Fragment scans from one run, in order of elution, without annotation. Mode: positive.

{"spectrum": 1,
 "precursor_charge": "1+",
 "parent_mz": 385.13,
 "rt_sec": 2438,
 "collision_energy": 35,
 "mass_to_charge": [367.15],
 "rel": [100]}

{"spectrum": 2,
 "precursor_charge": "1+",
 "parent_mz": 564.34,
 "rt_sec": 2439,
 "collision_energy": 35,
 "mass_to_charge": [267.30, 269.05, 349.22, 463.39, 473.40, 491.31, 492.40, 504.37, 505.31, 506.31, 508.33, 509.37, 529.87, 532.72, 533.55, 546.06, 547.41, 554.04],
 "rel": [27, 18, 28, 20, 42, 99, 39, 20, 26, 34, 16, 30, 16, 47, 20, 17, 100, 25]}

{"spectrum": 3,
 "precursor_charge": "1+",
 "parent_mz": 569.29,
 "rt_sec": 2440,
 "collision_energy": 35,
 "mass_to_charge": [457.23, 471.25, 483.24, 551.29],
 "rel": [5, 14, 100, 26]}

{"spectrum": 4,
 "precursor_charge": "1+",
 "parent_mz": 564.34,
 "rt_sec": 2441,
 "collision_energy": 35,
 "mass_to_charge": [349.14, 389.55, 431.35, 433.62, 439.38, 442.04, 461.25, 463.32, 491.40, 492.54, 504.14, 509.34, 523.43, 536.52, 537.29, 546.27, 547.45, 550.23],
 "rel": [19, 27, 35, 42, 21, 25, 18, 19, 94, 18, 21, 22, 21, 100, 47, 34, 51, 27]}

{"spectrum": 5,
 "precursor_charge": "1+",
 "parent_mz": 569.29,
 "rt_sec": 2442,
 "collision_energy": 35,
 "mass_to_charge": [407.36, 457.23, 471.26, 483.26, 551.28],
 "rel": [4, 5, 12, 100, 26]}

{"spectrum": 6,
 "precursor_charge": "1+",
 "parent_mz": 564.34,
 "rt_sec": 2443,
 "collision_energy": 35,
 "mass_to_charge": [269.23, 281.23, 351.27, 463.30, 464.29, 491.20, 492.29, 495.43, 504.29, 507.36, 508.60, 515.36, 522.47, 535.70, 536.43, 546.18, 547.30, 550.27],
 "rel": [100, 70, 42, 68, 49, 84, 81, 50, 55, 36, 32, 34, 63, 40, 37, 94, 95, 67]}

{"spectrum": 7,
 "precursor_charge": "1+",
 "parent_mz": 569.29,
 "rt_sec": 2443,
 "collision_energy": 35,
 "mass_to_charge": [407.29, 457.25, 471.29, 483.25, 551.30],
 "rel": [6, 6, 14, 100, 26]}

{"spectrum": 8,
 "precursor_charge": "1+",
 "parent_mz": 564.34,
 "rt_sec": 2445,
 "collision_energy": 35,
 "mass_to_charge": [211.20, 431.56, 443.28, 461.26, 491.46, 492.27, 494.13, 504.34, 506.55, 507.39, 508.51, 509.31, 532.39, 534.81, 536.15, 537.38, 546.44, 547.34],
 "rel": [23, 22, 20, 25, 29, 48, 23, 35, 24, 30, 34, 39, 21, 35, 27, 27, 100, 67]}

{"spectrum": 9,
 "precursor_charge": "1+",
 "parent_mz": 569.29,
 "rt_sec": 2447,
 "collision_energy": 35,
 "mass_to_charge": [407.27, 431.23, 457.23, 471.28, 483.32, 551.29],
 "rel": [6, 5, 6, 17, 100, 31]}

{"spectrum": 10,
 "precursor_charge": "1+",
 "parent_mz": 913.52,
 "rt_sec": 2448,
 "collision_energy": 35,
 "mass_to_charge": [431.30, 541.27, 569.36, 570.53, 585.35, 602.40, 625.35, 711.41, 741.49, 751.35, 809.27, 826.70, 844.90, 867.56, 869.25, 881.46, 894.34, 895.42],
 "rel": [31, 16, 24, 16, 14, 15, 15, 18, 42, 18, 17, 18, 14, 21, 25, 13, 19, 100]}

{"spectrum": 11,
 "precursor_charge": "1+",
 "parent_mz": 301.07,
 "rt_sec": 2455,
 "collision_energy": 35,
 "mass_to_charge": [161.04, 163.01, 167.04, 175.17, 203.16, 231.11, 245.09, 255.18, 259.05, 273.08, 283.18, 286.07],
 "rel": [16, 21, 67, 9, 7, 100, 58, 9, 47, 61, 24, 9]}

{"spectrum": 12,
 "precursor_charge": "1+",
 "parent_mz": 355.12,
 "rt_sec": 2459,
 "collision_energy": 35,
 "mass_to_charge": [153.04, 179.06, 211.09, 285.11, 327.16],
 "rel": [100, 8, 6, 11, 8]}

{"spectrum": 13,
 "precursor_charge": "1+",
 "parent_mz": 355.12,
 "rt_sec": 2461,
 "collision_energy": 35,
 "mass_to_charge": [153.03, 179.06, 211.07, 285.08, 327.16],
 "rel": [100, 8, 6, 11, 8]}

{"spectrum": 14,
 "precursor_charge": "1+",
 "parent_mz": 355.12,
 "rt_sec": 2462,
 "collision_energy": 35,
 "mass_to_charge": [153.04, 179.04, 211.11, 285.17, 327.15],
 "rel": [100, 8, 6, 10, 8]}

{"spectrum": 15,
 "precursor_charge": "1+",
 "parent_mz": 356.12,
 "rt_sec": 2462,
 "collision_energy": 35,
 "mass_to_charge": [153.05, 154.06, 179.05, 180.13, 212.20, 285.08, 286.09, 328.14, 338.25],
 "rel": [100, 50, 7, 5, 6, 5, 12, 11, 5]}

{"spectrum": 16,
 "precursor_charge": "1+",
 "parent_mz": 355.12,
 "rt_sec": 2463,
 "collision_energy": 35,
 "mass_to_charge": [153.03, 179.11, 211.17, 285.05, 327.22, 337.22],
 "rel": [100, 9, 6, 11, 8, 4]}

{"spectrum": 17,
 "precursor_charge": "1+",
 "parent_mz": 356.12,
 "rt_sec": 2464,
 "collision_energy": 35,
 "mass_to_charge": [153.02, 154.09, 179.06, 180.11, 212.11, 286.13, 328.16, 338.21],
 "rel": [100, 54, 7, 5, 5, 12, 12, 5]}

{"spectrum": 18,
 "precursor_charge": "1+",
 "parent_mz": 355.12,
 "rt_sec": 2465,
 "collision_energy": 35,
 "mass_to_charge": [153.03, 179.11, 211.12, 285.17, 327.23],
 "rel": [100, 8, 6, 11, 8]}

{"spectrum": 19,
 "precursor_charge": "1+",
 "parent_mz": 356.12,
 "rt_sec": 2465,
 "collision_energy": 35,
 "mass_to_charge": [153.03, 154.04, 179.08, 180.06, 212.11, 285.09, 286.06, 328.18, 338.21],
 "rel": [100, 51, 7, 5, 6, 4, 13, 10, 6]}

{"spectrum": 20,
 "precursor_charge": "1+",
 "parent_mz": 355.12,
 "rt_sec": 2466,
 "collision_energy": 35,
 "mass_to_charge": [153.00, 179.08, 211.07, 285.09, 327.24, 337.17],
 "rel": [100, 8, 6, 11, 8, 5]}

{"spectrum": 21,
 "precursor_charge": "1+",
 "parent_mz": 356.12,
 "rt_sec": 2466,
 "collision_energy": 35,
 "mass_to_charge": [153.00, 154.04, 179.01, 180.11, 212.18, 285.08, 286.08, 328.14, 338.14],
 "rel": [100, 44, 7, 4, 5, 6, 12, 10, 6]}

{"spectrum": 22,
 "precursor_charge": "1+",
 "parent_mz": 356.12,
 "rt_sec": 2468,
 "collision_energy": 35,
 "mass_to_charge": [153.05, 154.04, 179.06, 180.07, 212.06, 285.07, 286.17, 328.15, 338.15],
 "rel": [100, 40, 7, 5, 5, 5, 11, 9, 9]}

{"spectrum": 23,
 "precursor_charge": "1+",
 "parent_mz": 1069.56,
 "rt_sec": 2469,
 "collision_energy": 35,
 "mass_to_charge": [453.25, 487.81, 713.32, 731.34, 741.59, 748.50, 759.43, 907.68, 922.49, 940.51, 952.62, 971.46, 983.84, 1023.36, 1037.60, 1040.38, 1051.58, 1053.90],
 "rel": [11, 20, 100, 18, 41, 21, 16, 21, 15, 25, 44, 32, 18, 54, 20, 17, 37, 15]}

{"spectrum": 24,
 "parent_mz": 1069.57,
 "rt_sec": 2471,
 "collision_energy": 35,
 "mass_to_charge": [689.27, 713.30, 731.44, 759.43, 779.03, 807.64, 837.31, 849.63, 908.01, 940.83, 979.31, 993.54, 998.87, 1023.52, 1025.85, 1041.68, 1051.08, 1051.78],
 "rel": [16, 49, 32, 31, 24, 18, 27, 16, 40, 20, 22, 22, 35, 100, 34, 33, 18, 35]}

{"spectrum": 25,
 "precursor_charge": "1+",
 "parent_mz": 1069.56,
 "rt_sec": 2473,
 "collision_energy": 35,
 "mass_to_charge": [551.13, 664.26, 665.42, 674.92, 676.31, 713.36, 743.60, 748.29, 759.56, 761.55, 922.18, 983.60, 1002.59, 1013.81, 1023.36, 1040.63, 1041.73, 1051.78],
 "rel": [32, 22, 28, 47, 45, 26, 100, 38, 21, 45, 67, 36, 66, 65, 71, 21, 25, 83]}

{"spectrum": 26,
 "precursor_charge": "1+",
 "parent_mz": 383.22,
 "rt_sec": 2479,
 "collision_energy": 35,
 "mass_to_charge": [255.15, 295.26, 309.18, 365.20],
 "rel": [10, 6, 26, 100]}

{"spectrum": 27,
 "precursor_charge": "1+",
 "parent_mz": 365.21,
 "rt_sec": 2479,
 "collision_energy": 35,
 "mass_to_charge": [241.24, 255.12, 267.13, 295.20, 309.18],
 "rel": [5, 14, 6, 11, 100]}

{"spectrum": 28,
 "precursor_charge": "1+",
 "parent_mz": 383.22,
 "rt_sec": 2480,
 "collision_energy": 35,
 "mass_to_charge": [255.12, 295.24, 309.20, 365.18],
 "rel": [10, 7, 28, 100]}

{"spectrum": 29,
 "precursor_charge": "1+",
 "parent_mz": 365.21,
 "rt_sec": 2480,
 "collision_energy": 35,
 "mass_to_charge": [241.17, 255.14, 267.16, 295.17, 309.21],
 "rel": [5, 13, 6, 11, 100]}

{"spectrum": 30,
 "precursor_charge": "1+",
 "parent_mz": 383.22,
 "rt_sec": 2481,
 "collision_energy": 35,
 "mass_to_charge": [255.11, 295.22, 309.21, 365.18],
 "rel": [9, 6, 27, 100]}

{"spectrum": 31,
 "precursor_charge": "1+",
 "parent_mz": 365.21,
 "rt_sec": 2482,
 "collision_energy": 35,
 "mass_to_charge": [241.24, 255.12, 267.10, 295.14, 309.18],
 "rel": [4, 14, 6, 11, 100]}

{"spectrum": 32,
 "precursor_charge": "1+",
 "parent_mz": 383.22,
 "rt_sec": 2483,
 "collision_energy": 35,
 "mass_to_charge": [255.23, 295.16, 309.19, 365.20],
 "rel": [10, 6, 27, 100]}

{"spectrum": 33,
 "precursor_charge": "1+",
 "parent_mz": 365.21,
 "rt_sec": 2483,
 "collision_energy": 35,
 "mass_to_charge": [241.18, 255.14, 267.13, 295.21, 309.15],
 "rel": [5, 14, 5, 11, 100]}

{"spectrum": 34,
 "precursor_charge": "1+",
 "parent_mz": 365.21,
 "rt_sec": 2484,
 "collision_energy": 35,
 "mass_to_charge": [241.14, 255.11, 267.10, 295.16, 309.20],
 "rel": [5, 13, 5, 11, 100]}

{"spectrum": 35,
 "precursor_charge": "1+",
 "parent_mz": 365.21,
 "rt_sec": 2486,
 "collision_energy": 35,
 "mass_to_charge": [241.16, 255.15, 267.20, 295.17, 309.20],
 "rel": [4, 14, 5, 11, 100]}

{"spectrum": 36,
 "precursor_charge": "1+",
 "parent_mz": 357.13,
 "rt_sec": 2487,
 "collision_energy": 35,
 "mass_to_charge": [163.04, 165.04, 221.17, 301.11],
 "rel": [16, 7, 5, 100]}

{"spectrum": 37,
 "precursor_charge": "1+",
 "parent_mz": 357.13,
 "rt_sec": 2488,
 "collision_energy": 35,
 "mass_to_charge": [163.05, 165.11, 221.10, 301.09],
 "rel": [16, 9, 5, 100]}

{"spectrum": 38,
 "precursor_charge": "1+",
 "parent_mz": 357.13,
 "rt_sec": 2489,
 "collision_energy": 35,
 "mass_to_charge": [163.06, 165.12, 221.17, 301.07],
 "rel": [17, 8, 6, 100]}

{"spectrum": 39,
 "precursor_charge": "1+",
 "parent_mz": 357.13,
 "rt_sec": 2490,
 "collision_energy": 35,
 "mass_to_charge": [163.10, 165.03, 221.15, 301.08],
 "rel": [16, 8, 5, 100]}

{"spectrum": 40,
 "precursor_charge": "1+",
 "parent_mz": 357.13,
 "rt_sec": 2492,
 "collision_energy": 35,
 "mass_to_charge": [163.05, 165.04, 221.12, 301.07, 339.19],
 "rel": [15, 8, 5, 100, 4]}

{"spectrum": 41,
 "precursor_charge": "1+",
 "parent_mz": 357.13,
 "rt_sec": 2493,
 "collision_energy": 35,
 "mass_to_charge": [163.04, 165.03, 221.14, 301.09, 339.15],
 "rel": [15, 8, 5, 100, 7]}

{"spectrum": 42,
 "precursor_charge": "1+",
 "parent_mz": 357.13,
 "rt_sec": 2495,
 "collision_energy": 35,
 "mass_to_charge": [163.04, 165.12, 221.13, 301.06, 339.12],
 "rel": [14, 7, 4, 100, 40]}

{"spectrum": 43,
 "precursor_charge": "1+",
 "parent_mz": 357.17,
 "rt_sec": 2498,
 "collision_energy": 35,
 "mass_to_charge": [241.15, 301.06, 315.14, 339.17],
 "rel": [6, 39, 9, 100]}

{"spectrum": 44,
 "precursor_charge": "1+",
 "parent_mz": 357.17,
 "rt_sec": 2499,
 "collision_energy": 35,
 "mass_to_charge": [241.12, 259.13, 301.07, 315.23, 339.14],
 "rel": [7, 4, 32, 9, 100]}

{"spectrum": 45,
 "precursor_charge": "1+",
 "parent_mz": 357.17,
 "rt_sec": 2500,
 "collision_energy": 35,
 "mass_to_charge": [241.21, 301.16, 315.18, 339.18],
 "rel": [6, 28, 10, 100]}

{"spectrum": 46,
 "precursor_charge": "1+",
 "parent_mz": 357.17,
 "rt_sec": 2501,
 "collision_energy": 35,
 "mass_to_charge": [241.13, 259.11, 297.16, 301.05, 315.13, 339.15],
 "rel": [6, 4, 4, 28, 10, 100]}

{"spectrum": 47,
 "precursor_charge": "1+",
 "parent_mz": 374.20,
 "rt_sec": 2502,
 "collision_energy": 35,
 "mass_to_charge": [357.06],
 "rel": [100]}

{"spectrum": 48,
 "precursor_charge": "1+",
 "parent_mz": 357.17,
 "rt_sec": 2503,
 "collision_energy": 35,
 "mass_to_charge": [241.11, 259.17, 297.17, 301.08, 315.14, 339.15],
 "rel": [7, 4, 4, 28, 10, 100]}

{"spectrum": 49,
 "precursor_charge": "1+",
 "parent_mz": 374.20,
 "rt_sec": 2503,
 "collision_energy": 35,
 "mass_to_charge": [357.07],
 "rel": [100]}

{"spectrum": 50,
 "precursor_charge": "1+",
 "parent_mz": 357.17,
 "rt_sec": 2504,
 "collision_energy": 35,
 "mass_to_charge": [241.19, 297.24, 301.09, 315.15, 339.18],
 "rel": [7, 4, 28, 11, 100]}

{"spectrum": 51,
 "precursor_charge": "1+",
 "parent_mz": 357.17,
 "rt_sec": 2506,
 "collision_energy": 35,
 "mass_to_charge": [241.19, 259.18, 297.18, 301.05, 315.15, 339.15],
 "rel": [7, 5, 5, 30, 12, 100]}

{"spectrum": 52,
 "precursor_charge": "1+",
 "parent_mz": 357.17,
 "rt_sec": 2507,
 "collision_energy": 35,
 "mass_to_charge": [241.10, 259.13, 297.23, 301.08, 315.20, 339.17],
 "rel": [7, 5, 6, 35, 14, 100]}

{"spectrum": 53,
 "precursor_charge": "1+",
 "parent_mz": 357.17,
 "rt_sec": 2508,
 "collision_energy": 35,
 "mass_to_charge": [241.10, 259.16, 285.09, 297.28, 301.08, 315.14, 339.11],
 "rel": [9, 7, 4, 8, 45, 17, 100]}

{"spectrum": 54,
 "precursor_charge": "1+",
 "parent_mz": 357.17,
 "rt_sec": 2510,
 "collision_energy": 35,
 "mass_to_charge": [219.16, 237.05, 241.13, 259.11, 285.09, 297.18, 301.02, 315.19, 339.13],
 "rel": [6, 5, 9, 8, 9, 10, 57, 21, 100]}

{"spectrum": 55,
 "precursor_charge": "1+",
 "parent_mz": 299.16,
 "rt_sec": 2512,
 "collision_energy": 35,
 "mass_to_charge": [175.15, 243.12],
 "rel": [9, 100]}

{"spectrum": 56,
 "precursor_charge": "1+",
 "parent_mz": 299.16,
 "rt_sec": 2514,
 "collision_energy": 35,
 "mass_to_charge": [175.20, 243.11],
 "rel": [8, 100]}

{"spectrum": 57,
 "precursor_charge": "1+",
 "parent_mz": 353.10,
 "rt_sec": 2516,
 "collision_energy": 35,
 "mass_to_charge": [283.10, 325.21, 335.12],
 "rel": [12, 22, 100]}

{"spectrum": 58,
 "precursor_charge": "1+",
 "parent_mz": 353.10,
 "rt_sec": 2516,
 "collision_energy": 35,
 "mass_to_charge": [283.08, 325.16, 335.10],
 "rel": [12, 22, 100]}

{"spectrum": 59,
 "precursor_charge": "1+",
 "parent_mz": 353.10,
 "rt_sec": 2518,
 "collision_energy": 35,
 "mass_to_charge": [283.12, 325.10, 335.13],
 "rel": [12, 22, 100]}

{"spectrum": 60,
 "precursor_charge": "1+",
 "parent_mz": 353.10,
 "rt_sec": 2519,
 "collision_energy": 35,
 "mass_to_charge": [283.07, 325.16, 335.11],
 "rel": [12, 22, 100]}

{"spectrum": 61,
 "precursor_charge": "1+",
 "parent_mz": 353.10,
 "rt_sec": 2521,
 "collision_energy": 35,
 "mass_to_charge": [283.11, 325.15, 335.14],
 "rel": [12, 22, 100]}

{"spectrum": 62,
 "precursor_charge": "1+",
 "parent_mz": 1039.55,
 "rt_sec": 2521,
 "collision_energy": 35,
 "mass_to_charge": [710.69, 711.31, 713.40, 729.36, 731.60, 837.49, 867.49, 877.52, 911.60, 923.46, 941.58, 949.60, 952.61, 953.56, 968.10, 993.44, 1021.00, 1021.67],
 "rel": [11, 12, 44, 26, 13, 23, 100, 26, 28, 12, 42, 22, 14, 47, 12, 16, 18, 37]}

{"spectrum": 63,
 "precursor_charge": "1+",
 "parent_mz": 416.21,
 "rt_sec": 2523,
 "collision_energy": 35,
 "mass_to_charge": [337.26, 339.15, 381.08],
 "rel": [15, 12, 100]}

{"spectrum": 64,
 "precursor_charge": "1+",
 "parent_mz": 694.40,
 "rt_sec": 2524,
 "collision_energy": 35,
 "mass_to_charge": [261.29, 353.27, 453.60, 465.35, 466.30, 469.36, 470.32, 471.28, 497.29, 532.17, 618.31, 620.24, 638.23, 650.32, 658.28, 659.23, 676.35, 677.37],
 "rel": [13, 17, 12, 36, 47, 80, 100, 19, 21, 12, 22, 18, 68, 25, 15, 33, 97, 19]}

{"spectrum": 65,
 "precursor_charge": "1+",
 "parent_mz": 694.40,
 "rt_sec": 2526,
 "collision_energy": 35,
 "mass_to_charge": [353.11, 366.23, 465.20, 466.41, 467.36, 469.28, 470.22, 471.48, 482.25, 497.24, 618.20, 637.50, 638.37, 650.61, 658.32, 659.33, 676.20, 677.29],
 "rel": [17, 12, 51, 32, 23, 42, 53, 12, 13, 23, 13, 30, 100, 19, 13, 28, 96, 48]}

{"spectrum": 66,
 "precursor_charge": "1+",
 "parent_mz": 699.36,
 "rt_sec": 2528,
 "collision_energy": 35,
 "mass_to_charge": [365.14, 537.34, 538.40],
 "rel": [5, 100, 8]}

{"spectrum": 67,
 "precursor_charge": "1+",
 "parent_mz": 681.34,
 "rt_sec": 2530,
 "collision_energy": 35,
 "mass_to_charge": [237.15, 241.08, 265.10, 273.19, 285.18, 297.12, 299.23, 321.26, 329.06, 339.22, 341.19, 353.11, 355.24, 569.30, 625.26, 663.32],
 "rel": [7, 17, 22, 34, 14, 71, 7, 5, 43, 15, 10, 100, 9, 5, 54, 6]}

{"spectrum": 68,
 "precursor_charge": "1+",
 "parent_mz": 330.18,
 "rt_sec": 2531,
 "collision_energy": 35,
 "mass_to_charge": [242.22, 272.27, 273.22, 274.15, 298.11, 312.15],
 "rel": [6, 14, 27, 100, 8, 10]}

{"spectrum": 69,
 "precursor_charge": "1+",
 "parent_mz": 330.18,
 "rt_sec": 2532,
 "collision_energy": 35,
 "mass_to_charge": [242.14, 272.16, 273.13, 274.12, 298.22, 312.17],
 "rel": [7, 13, 25, 100, 7, 9]}

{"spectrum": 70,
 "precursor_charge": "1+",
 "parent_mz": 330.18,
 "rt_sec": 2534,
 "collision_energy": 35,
 "mass_to_charge": [242.15, 272.27, 273.23, 274.14, 298.17, 312.19],
 "rel": [7, 14, 27, 100, 8, 9]}

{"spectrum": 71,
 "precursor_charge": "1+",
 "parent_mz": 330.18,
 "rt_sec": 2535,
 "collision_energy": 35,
 "mass_to_charge": [242.14, 272.21, 273.16, 274.12, 298.10, 312.16],
 "rel": [7, 13, 27, 100, 8, 10]}

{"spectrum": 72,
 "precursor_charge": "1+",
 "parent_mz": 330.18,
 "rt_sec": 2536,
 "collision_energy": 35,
 "mass_to_charge": [242.14, 272.17, 273.13, 274.11, 298.19, 312.16],
 "rel": [6, 13, 27, 100, 8, 10]}

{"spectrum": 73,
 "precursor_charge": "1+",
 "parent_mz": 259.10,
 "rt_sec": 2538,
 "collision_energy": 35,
 "mass_to_charge": [105.07, 127.14, 132.97, 241.19],
 "rel": [100, 25, 62, 4]}

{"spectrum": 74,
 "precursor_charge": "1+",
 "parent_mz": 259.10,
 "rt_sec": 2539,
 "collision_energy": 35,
 "mass_to_charge": [105.04, 127.07, 132.96],
 "rel": [100, 24, 62]}

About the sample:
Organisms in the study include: Glycyrrhiza glabra, Glycyrrhiza pallidiflora, Glycyrrhiza uralensis
Instrument: LTQ-FT (Thermo Fisher Scientific)
Sample: isolate: KDRI2022_SE34_GG0001; tissue: leaf; organism: Glycyrrhiza glabra
Study: Comparison of leaf metabolits among Glycyrrhiza species
